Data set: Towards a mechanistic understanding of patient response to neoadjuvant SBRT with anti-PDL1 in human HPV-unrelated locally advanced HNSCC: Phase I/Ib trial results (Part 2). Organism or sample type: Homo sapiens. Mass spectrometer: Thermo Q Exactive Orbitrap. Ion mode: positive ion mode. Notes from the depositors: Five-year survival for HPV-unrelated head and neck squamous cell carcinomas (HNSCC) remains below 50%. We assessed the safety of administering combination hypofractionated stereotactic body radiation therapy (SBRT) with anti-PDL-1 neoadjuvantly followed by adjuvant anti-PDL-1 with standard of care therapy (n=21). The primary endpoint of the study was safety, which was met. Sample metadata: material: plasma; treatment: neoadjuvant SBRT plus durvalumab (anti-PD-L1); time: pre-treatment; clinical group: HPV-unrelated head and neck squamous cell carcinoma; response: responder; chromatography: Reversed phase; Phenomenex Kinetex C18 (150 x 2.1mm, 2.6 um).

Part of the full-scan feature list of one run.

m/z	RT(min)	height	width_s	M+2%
145.029	2.20	1.5e4	5	-
136.112	2.20	8.1e3	6	-
112.021	2.20	5.2e3	2	-
718.949	2.20	5.0e3	2	-
129.957	2.20	2.4e4	3	-
144.837	2.20	1.7e4	12	-
145.126	2.20	1.6e4	3	-
144.941	2.20	1.4e4	10	-
148.981	2.20	1.2e4	18	-
145.040	2.20	1.2e4	11	-
144.930	2.20	1.1e4	10	-
360.362	2.20	1.1e4	3	-
750.541	2.20	7.4e3	6	-
173.941	2.21	2.2e4	14	-
821.493	2.21	9.9e3	6	-
829.553	2.21	8.2e3	6	-
80.948	2.22	5.5e4	3	-
144.937	2.22	1.3e4	4	-
768.588	2.22	6.8e3	4	-
610.290	2.22	7.6e3	2	-
281.164	2.23	4.3e4	2	-
122.096	2.23	7.3e3	5	-
81.045	2.23	7.3e4	2	-
113.071	2.23	7.2e4	2	-
125.071	2.23	7.8e3	3	-
429.372	2.24	3.0e4	7	-
143.974	2.24	8.3e3	4	-
805.553	2.24	8.0e3	8	-
104.107	2.25	1.4e4	3	-
446.274	2.25	4.3e5	2	-
429.247	2.25	1.1e5	2	-
474.305	2.25	9.2e4	2	-
171.943	2.25	5.5e4	14	-
253.227	2.25	2.2e4	3	-
467.203	2.25	2.1e4	2	-
132.531	2.25	6.0e3	3	-
354.284	2.25	5.7e3	4	-
74.096	2.27	7.0e4	6	-
144.838	2.27	1.4e4	3	-
144.924	2.27	1.1e4	12	-
186.980	2.27	7.2e3	3	-
186.008	2.27	1.9e4	9	-
88.068	2.27	6.0e3	5	-
430.378	2.28	1.4e4	3	-
830.563	2.28	1.3e4	3	-
785.650	2.28	1.1e4	3	-
158.964	2.28	1.1e4	5	-
219.872	2.28	8.0e3	8	-
106.950	2.29	5.7e3	5	-
145.018	2.30	1.7e4	10	-
104.107	2.30	9.6e3	3	-
638.321	2.30	2.2e4	1	-
145.127	2.30	1.8e4	4	-
147.127	2.31	8.4e3	4	-
145.040	2.33	8.2e3	6	-
81.045	2.33	1.2e5	2	-
113.071	2.33	8.2e4	2	-
104.952	2.34	1.0e4	14	-
132.003	2.35	2.0e4	12	-
144.931	2.35	1.6e4	3	-
136.112	2.35	1.4e4	8	-
103.131	2.35	8.9e3	3	-
522.354	2.35	8.1e3	5	-
806.567	2.36	8.6e4	2	-
89.068	2.36	6.9e4	2	-
106.957	2.36	2.0e4	14	-
148.987	2.36	1.8e4	7	-
828.549	2.36	1.7e4	3	-
145.033	2.36	1.5e4	6	-
131.956	2.36	1.3e4	15	-
768.588	2.36	1.1e4	2	-
110.020	2.36	8.5e3	4	-
216.980	2.36	6.9e3	3	-
725.555	2.37	2.2e4	2	-
833.585	2.37	1.6e4	2	-
794.567	2.37	1.5e4	2	-
830.563	2.37	1.5e4	3	-
789.617	2.37	1.3e4	2	-
145.023	2.37	1.0e4	5	-
144.923	2.37	7.9e3	10	-
524.273	2.38	8.7e3	5	-
81.045	2.38	1.3e5	2	-
113.071	2.38	8.8e4	2	-
502.291	2.38	2.0e4	5	-
84.057	2.38	1.4e4	4	-
80.948	2.40	1.0e5	5	-
90.976	2.40	4.5e4	5	-
86.096	2.40	1.6e4	6	-
123.971	2.40	1.3e4	11	-
766.571	2.40	5.7e3	6	-
75.100	2.40	5.2e3	27	-
104.107	2.41	1.3e4	2	-
665.350	2.41	9.3e4	2	-
660.394	2.41	5.5e4	1	-
352.357	2.41	1.4e4	4	-
782.060	2.42	5.4e3	4	-
112.020	2.42	4.8e3	9	-
81.045	2.44	7.4e4	1	-
327.250	2.44	1.4e4	2	-
322.295	2.44	8.9e3	1	-
